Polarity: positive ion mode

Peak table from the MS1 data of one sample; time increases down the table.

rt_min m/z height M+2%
16.48 228.197 1.1e1 -
16.48 199.173 9.1e0 -
16.48 101.877 3.0e0 -
16.49 338.334 2.1e1 -
16.49 171.104 5.1e0 -
16.51 146.981 2.3e1 -
16.51 101.965 1.0e1 -
16.51 352.313 8.1e0 -
16.51 102.504 5.1e0 -
16.51 114.090 4.1e0 -
16.51 483.410 3.0e0 -
16.55 142.998 4.1e0 -
16.56 391.291 1.5e1 -
16.56 454.384 5.1e0 -
16.56 396.341 5.1e0 -
16.56 108.514 3.0e0 -
16.58 142.096 1.9e1 -
16.58 106.907 1.6e1 -
16.58 105.953 1.4e1 -
16.58 226.172 4.1e0 -
16.60 171.153 1.3e1 -
16.60 279.169 5.1e0 -
16.61 108.907 1.7e1 -
16.63 494.812 3.0e0 -
16.65 142.998 4.1e0 -
16.65 101.513 3.0e0 -
16.66 184.984 1.0e1 -
16.68 145.954 1.4e1 -
16.68 124.087 5.7e0 -
16.70 140.989 4.9e0 -
16.70 100.962 3.0e0 -
16.70 133.088 2.0e0 -
16.73 149.024 1.8e1 -
16.73 279.162 1.1e1 -
16.73 120.058 3.0e0 -
16.78 100.011 4.1e0 -
16.82 117.962 5.1e0 -
16.85 111.020 7.1e0 -
16.87 102.129 1.7e1 -
16.87 187.128 6.1e0 -
16.87 122.056 2.0e0 -
16.90 103.954 2.0e1 -
16.90 182.184 2.0e0 -
16.94 124.083 3.0e0 -
16.99 391.289 1.0e1 -
17.00 610.175 1.9e1 -
17.00 100.961 4.1e0 -
17.06 143.958 9.1e0 -
17.07 105.955 1.8e1 -
17.07 142.097 1.7e1 -
17.09 101.009 4.1e0 -
17.11 171.150 1.1e1 -
17.11 610.190 8.1e0 -
17.11 145.953 5.1e0 -
17.12 116.109 3.0e0 -
17.17 102.126 1.8e1 -
17.17 136.022 7.5e0 -
17.19 146.981 2.1e1 -
17.19 129.063 2.0e0 -
17.21 142.100 6.1e0 -
17.23 108.082 4.1e0 -
17.24 102.129 1.9e1 -
17.24 115.964 4.1e0 -
17.26 242.289 4.1e0 -
17.28 279.157 2.0e0 -
17.29 111.019 6.1e0 -
17.29 174.122 5.1e0 -
17.29 125.065 2.0e0 -
17.33 208.963 3.0e0 -
17.33 167.103 3.0e0 -
17.36 108.909 1.7e1 -
17.36 120.054 6.1e0 -
17.36 143.962 6.1e0 -
17.36 184.985 4.1e0 -
17.38 526.416 4.1e0 -
17.41 142.094 5.9e0 -
17.41 112.114 3.0e0 -
17.41 108.080 3.0e0 -
17.43 105.953 1.3e1 -
17.43 124.087 5.1e0 -
17.45 170.095 8.9e0 -
17.45 528.411 3.0e0 -
17.46 124.087 5.1e0 -
17.55 111.017 7.1e0 -
17.57 171.150 7.1e0 -
17.57 142.096 5.9e0 -
17.57 187.130 3.0e0 -
17.57 454.384 2.0e0 -
17.60 147.932 2.1e1 -
17.62 112.086 9.1e0 -
17.62 103.136 6.1e0 -
17.62 130.160 4.1e0 -
17.63 188.963 6.1e0 -
17.63 115.087 5.1e0 -
17.68 489.339 1.5e1 -
17.68 759.235 6.1e0 -
17.68 250.177 5.1e0 -
17.70 357.257 2.1e1 -
17.70 533.377 1.5e1 -
17.70 120.058 9.1e0 -
17.70 663.471 4.1e0 -
17.70 208.969 4.1e0 -
17.72 338.339 1.3e1 -
17.72 229.142 8.1e0 -
17.74 699.214 1.4e1 -
17.74 684.206 1.4e1 -
17.74 487.362 1.1e1 -
17.74 705.137 8.1e0 -
17.75 798.153 1.2e1 -
17.75 526.421 5.1e0 -
17.75 536.165 5.1e0 -
17.75 770.829 5.1e0 -
17.77 624.200 1.3e1 -
17.77 106.909 1.3e1 -
17.87 213.886 2.2e1 -
17.89 245.863 1.9e1 -
17.91 361.790 2.3e1 -
17.91 131.932 1.7e1 -
17.92 101.940 1.9e1 -
17.92 112.517 1.6e1 -
17.94 122.965 1.9e1 -
17.94 670.593 1.4e1 -
17.96 391.273 2.1e1 -
17.97 634.604 2.5e1 -
17.99 710.546 2.4e1 -
17.99 127.454 2.1e1 -
17.99 566.632 2.1e1 -
17.99 100.933 1.4e1 -
18.01 714.557 2.5e1 -
18.01 398.757 2.2e1 -
18.01 715.539 1.9e1 -
18.01 635.588 1.8e1 -
18.01 236.937 1.7e1 -
18.01 618.609 1.6e1 -
18.01 681.562 1.5e1 -
18.02 714.539 2.5e1 -
18.02 786.483 2.4e1 -
18.02 741.507 2.3e1 -
18.02 739.528 2.3e1 -
18.02 787.499 2.1e1 -
18.02 704.533 2.0e1 -
18.04 788.485 2.4e1 -
18.04 784.494 2.2e1 -
18.04 733.528 1.7e1 -
18.06 740.540 2.3e1 -
18.06 637.597 2.2e1 -
18.06 702.553 2.1e1 -
18.06 520.674 1.9e1 -
18.06 731.508 1.4e1 -
18.08 615.610 1.7e1 -
18.08 683.564 1.4e1 -
18.08 760.502 1.4e1 -
18.09 201.003 2.4e1 -
18.09 622.582 2.4e1 -
18.09 285.826 2.1e1 -
18.09 765.483 1.0e1 -
18.11 516.670 2.3e1 -
18.11 436.768 2.2e1 -
18.11 112.014 2.2e1 -
18.11 621.588 1.7e1 -
18.11 149.956 1.6e1 -
18.11 853.453 1.3e1 -
18.13 147.955 2.0e1 -
18.13 690.540 1.5e1 -
18.14 223.988 1.5e1 -
18.14 135.972 1.5e1 -
18.14 204.970 1.2e1 -
18.16 345.811 1.6e1 -
18.18 343.816 1.8e1 -
18.18 541.639 1.4e1 -
18.19 379.842 2.0e1 -
18.19 517.682 1.8e1 -
18.26 158.000 1.0e1 -
18.28 178.989 1.5e1 -
18.28 421.790 1.3e1 -
18.28 100.959 1.2e1 -
18.28 512.680 8.1e0 -
18.30 299.875 2.1e1 -
18.30 376.846 1.2e1 -
18.31 453.772 2.5e1 -
18.31 379.842 2.1e1 -
18.31 713.536 9.1e0 -
18.31 602.633 9.1e0 -
18.31 131.968 6.1e0 -
18.33 291.814 1.1e1 -
18.35 135.941 1.1e1 -
18.36 161.973 1.5e1 -
18.36 101.011 1.1e1 -
18.38 545.652 1.4e1 -
18.40 289.819 2.2e1 -
18.40 108.964 1.4e1 -
18.42 546.648 1.6e1 -
18.42 482.704 1.4e1 -
18.43 442.768 1.9e1 -
18.43 410.778 1.6e1 -
18.43 412.772 9.8e0 -
18.43 456.734 7.1e0 -
18.43 111.972 7.0e0 -
18.45 156.967 2.1e1 -
18.45 124.957 1.5e1 -
